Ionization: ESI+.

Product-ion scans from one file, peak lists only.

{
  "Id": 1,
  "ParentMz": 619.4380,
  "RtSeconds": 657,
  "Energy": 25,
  "peak_list": [[154.8573,6],[619.4376,999]]
}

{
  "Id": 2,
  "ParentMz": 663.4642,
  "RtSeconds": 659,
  "peak_list": [[531.3862,998],[532.3896,285],[533.3929,59],[575.4122,999],[576.4156,312],[577.4180,58],[619.4382,808],[620.4415,283],[621.4453,57]]
}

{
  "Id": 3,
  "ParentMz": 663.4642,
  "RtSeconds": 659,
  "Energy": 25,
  "peak_list": [[663.2316,7],[663.4639,999],[663.6497,5],[663.6978,7]]
}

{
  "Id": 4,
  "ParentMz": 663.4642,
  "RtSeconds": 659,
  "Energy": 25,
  "peak_list": [[663.2294,7],[663.2775,5],[663.4636,999],[663.6497,6],[663.6967,7]]
}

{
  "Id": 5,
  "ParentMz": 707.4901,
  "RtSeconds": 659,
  "peak_list": [[575.4122,999],[576.4156,312],[577.4180,58],[619.4382,808],[620.4415,283],[621.4453,57],[663.4643,616],[664.4678,198],[665.4708,45]]
}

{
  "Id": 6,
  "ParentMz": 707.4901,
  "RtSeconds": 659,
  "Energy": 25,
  "peak_list": [[707.2336,7],[707.2849,6],[707.4899,999],[707.7480,7]]
}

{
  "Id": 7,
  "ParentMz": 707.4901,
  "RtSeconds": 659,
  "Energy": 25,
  "peak_list": [[707.2337,6],[707.2854,6],[707.4901,999],[707.7474,7]]
}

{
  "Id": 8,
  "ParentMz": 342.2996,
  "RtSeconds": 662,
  "peak_list": [[342.2996,999]]
}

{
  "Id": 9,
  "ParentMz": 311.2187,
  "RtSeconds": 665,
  "peak_list": [[311.2187,999]]
}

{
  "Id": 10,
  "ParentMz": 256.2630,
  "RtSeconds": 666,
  "peak_list": [[256.2630,999]]
}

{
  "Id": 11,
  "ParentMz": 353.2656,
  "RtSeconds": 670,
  "peak_list": [[353.2655,999]]
}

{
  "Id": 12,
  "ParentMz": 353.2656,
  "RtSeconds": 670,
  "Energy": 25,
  "peak_list": [[67.9364,10],[96.8858,6],[353.2654,999]]
}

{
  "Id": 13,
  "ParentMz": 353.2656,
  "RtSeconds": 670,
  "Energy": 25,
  "peak_list": [[353.2655,999]]
}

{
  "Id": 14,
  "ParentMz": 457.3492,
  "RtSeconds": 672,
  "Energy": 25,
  "peak_list": [[261.1308,6],[457.3493,999]]
}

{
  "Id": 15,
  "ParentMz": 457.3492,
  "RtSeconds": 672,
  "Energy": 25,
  "peak_list": [[457.2149,7],[457.2430,6],[457.3492,999],[457.4817,6]]
}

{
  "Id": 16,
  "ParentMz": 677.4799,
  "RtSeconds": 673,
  "peak_list": [[282.2786,999],[283.2819,173],[304.2604,290],[305.2638,55],[457.3492,74],[458.3523,23],[501.3754,98],[502.3786,23],[545.4016,107],[546.4050,32],[589.4277,95],[590.4308,31],[633.4537,81],[634.4570,27]]
}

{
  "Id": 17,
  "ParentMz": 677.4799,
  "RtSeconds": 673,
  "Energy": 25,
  "peak_list": [[677.2383,7],[677.4792,999],[677.6712,6],[677.7202,7]]
}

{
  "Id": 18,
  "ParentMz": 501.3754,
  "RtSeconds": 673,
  "peak_list": [[457.3492,999],[458.3523,309]]
}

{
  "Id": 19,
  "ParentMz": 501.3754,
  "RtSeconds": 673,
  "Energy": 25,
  "peak_list": [[305.1563,5],[501.3754,999]]
}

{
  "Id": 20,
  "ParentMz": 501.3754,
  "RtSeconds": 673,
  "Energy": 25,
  "peak_list": [[305.1573,6],[501.3753,999]]
}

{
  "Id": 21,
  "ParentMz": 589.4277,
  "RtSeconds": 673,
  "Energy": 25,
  "peak_list": [[89.0601,6],[589.4276,999]]
}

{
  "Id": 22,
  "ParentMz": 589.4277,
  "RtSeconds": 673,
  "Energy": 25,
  "peak_list": [[589.2316,7],[589.2715,5],[589.4274,999],[589.5825,5],[589.6228,7]]
}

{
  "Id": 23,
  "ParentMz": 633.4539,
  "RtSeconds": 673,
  "peak_list": [[457.3492,692],[458.3523,214],[501.3754,915],[502.3786,211],[503.3816,49],[545.4016,999],[546.4050,302],[547.4075,69],[589.4277,888],[590.4308,291],[591.4348,49]]
}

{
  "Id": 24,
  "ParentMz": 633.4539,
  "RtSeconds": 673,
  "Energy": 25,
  "peak_list": [[70.3800,12],[70.3843,50],[633.4531,999]]
}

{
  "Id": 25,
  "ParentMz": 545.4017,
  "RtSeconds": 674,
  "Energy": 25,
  "peak_list": [[349.1830,5],[545.4017,999]]
}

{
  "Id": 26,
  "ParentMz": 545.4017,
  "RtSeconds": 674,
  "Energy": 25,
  "peak_list": [[60.5971,11],[60.6006,51],[545.4016,999]]
}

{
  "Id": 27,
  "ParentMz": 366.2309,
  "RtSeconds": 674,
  "peak_list": [[282.2787,999],[283.2820,221],[284.2852,23],[304.2605,455],[305.2639,95]]
}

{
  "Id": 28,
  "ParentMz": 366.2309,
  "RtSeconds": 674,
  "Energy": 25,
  "peak_list": [[67.8859,15],[84.9601,144],[102.9704,23],[320.2241,56],[336.2201,48],[338.2359,729],[356.2467,124],[366.2308,999]]
}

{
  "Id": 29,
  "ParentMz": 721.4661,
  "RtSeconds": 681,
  "peak_list": [[598.7166,999],[599.7191,205]]
}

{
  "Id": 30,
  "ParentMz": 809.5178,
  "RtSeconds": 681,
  "peak_list": [[598.7166,634],[599.7191,130],[719.4643,131],[721.4666,999],[722.4747,322]]
}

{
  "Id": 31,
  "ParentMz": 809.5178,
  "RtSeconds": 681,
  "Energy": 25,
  "peak_list": [[133.0857,239],[177.1118,106],[221.1375,20],[239.1483,25],[243.1223,21],[283.1743,32],[287.1478,27],[309.2780,999],[310.2812,131],[327.2004,24],[331.1746,31],[375.2002,36],[419.2271,33],[463.2512,23]]
}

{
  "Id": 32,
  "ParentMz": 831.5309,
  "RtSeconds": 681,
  "peak_list": [[598.7166,563],[599.7191,116],[719.4643,116],[721.4666,888],[722.4747,286],[809.5194,999],[810.0224,938],[810.5212,433],[811.0255,201]]
}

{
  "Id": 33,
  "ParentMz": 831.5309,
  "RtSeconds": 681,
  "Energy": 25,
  "peak_list": [[131.0703,23],[133.0857,238],[155.0700,24],[177.1118,112],[221.1382,27],[283.1747,35],[309.2781,999],[310.2812,111],[327.2002,32],[331.1748,32],[375.2000,32],[419.2274,30],[463.2521,31],[507.2786,24]]
}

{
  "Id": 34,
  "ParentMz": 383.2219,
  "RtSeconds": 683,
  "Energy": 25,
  "peak_list": [[67.8221,13],[383.2218,999]]
}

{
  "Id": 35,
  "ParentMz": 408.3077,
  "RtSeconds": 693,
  "peak_list": [[228.1954,999],[229.1989,173]]
}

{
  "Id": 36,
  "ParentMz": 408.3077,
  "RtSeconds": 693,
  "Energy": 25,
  "peak_list": [[81.0189,710],[94.0267,311],[113.0084,139],[136.0730,77],[150.0892,89],[164.1043,110],[178.1201,105],[206.1514,116],[221.1747,117],[236.1616,515],[250.1772,999],[266.1722,298],[362.3027,100],[406.2922,118]]
}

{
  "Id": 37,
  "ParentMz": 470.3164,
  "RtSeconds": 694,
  "peak_list": [[309.2781,999],[310.2814,214]]
}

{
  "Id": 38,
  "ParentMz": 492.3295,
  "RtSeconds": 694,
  "peak_list": [[309.2781,999],[310.2814,214],[470.2842,409],[470.3164,572],[471.2868,63],[471.3177,166]]
}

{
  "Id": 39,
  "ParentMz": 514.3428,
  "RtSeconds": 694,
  "peak_list": [[470.2842,467],[470.3164,653],[471.2868,72],[471.3177,190],[492.2972,765],[492.3295,999],[493.3003,93],[493.3324,166],[503.3196,577],[504.3229,83]]
}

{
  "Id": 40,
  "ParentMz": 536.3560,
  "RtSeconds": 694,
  "peak_list": [[470.3164,642],[471.3177,186],[492.3295,982],[493.3324,163],[503.3196,568],[504.3229,81],[514.3428,999],[515.3457,215],[525.3333,542],[526.3367,141]]
}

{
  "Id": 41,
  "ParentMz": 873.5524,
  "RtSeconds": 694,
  "peak_list": [[309.2781,999],[470.2842,409],[470.3164,572],[492.2972,670],[492.3295,875],[503.3196,506],[514.3101,608],[514.3428,890],[525.3333,483],[536.3560,812],[807.5447,500],[829.5267,489],[851.5707,517],[852.5739,357]]
}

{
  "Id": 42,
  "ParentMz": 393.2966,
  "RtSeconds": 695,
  "peak_list": [[309.2781,999],[310.2814,214]]
}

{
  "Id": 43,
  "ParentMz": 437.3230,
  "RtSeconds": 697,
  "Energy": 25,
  "peak_list": [[437.3228,999]]
}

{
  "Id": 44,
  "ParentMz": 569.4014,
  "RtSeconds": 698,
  "peak_list": [[338.3410,790],[339.3444,213],[384.3466,999],[385.3499,244],[406.3284,726],[407.3317,192],[459.3674,301],[481.3481,644],[482.3516,188],[503.3936,359],[525.3751,643],[526.3788,197],[547.4192,297],[548.4232,106]]
}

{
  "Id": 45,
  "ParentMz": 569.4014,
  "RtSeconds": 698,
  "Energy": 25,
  "peak_list": [[89.0600,10],[309.2783,27],[569.4014,999]]
}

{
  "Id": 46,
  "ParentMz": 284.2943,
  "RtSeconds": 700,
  "peak_list": [[284.2943,999]]
}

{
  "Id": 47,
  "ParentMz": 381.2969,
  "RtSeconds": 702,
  "peak_list": [[381.2970,999]]
}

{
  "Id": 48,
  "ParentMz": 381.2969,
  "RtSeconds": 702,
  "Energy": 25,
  "peak_list": [[67.3381,21],[96.8867,8],[381.2967,999]]
}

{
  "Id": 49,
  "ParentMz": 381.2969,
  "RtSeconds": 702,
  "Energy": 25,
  "peak_list": [[381.1972,7],[381.2968,999]]
}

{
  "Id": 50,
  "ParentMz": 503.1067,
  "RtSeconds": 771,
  "peak_list": [[282.2786,999],[283.2818,164]]
}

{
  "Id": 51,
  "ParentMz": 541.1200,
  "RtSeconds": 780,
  "peak_list": [[282.2786,111],[503.1067,56],[519.1382,999],[520.1390,475],[521.1367,329],[522.1368,105],[523.1343,47],[524.1337,10],[536.1647,402],[537.1653,216],[538.1630,152],[539.1633,52]]
}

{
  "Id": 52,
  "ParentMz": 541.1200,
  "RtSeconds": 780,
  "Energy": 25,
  "peak_list": [[89.0600,7],[96.8877,5],[327.2014,6],[541.1200,999]]
}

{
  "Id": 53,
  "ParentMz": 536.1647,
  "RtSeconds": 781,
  "peak_list": [[282.2786,111],[503.1067,56],[519.1382,999],[520.1390,475],[521.1367,329],[522.1368,105],[523.1343,47],[524.1337,10]]
}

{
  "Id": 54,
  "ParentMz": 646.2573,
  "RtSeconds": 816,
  "peak_list": [[531.4080,999],[532.4108,336],[533.4096,91],[534.4089,21],[553.3893,316],[554.3923,115],[555.3936,27]]
}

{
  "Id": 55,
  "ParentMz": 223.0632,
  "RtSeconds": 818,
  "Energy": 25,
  "peak_list": [[67.9155,71],[73.0471,33],[84.9599,38],[91.0578,66],[207.0311,207],[223.0633,999]]
}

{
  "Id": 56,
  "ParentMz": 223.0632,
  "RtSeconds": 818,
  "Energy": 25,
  "peak_list": [[68.0155,39],[68.0195,26],[73.0472,42],[84.9598,39],[91.0576,79],[149.0231,33],[207.0314,184],[223.0633,999]]
}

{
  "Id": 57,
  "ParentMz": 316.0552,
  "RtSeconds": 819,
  "peak_list": [[223.0633,999],[224.0630,134],[225.0594,82],[237.0789,460],[238.0787,64]]
}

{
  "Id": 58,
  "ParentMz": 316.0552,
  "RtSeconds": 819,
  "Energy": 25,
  "peak_list": [[68.0776,8],[73.0473,14],[91.0578,30],[167.0554,10],[251.0423,15],[279.0454,9],[288.0518,44],[297.0561,7],[301.0314,7],[302.0596,7],[308.0426,10],[316.0553,999]]
}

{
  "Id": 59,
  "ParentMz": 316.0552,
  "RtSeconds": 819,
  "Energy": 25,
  "peak_list": [[68.0126,6],[68.0166,8],[73.0472,13],[91.0577,31],[167.0551,13],[251.0426,12],[279.0454,8],[288.0513,42],[297.0579,6],[301.0302,5],[308.0432,9],[316.0552,999]]
}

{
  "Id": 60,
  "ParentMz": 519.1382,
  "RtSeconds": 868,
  "peak_list": [[519.1384,999]]
}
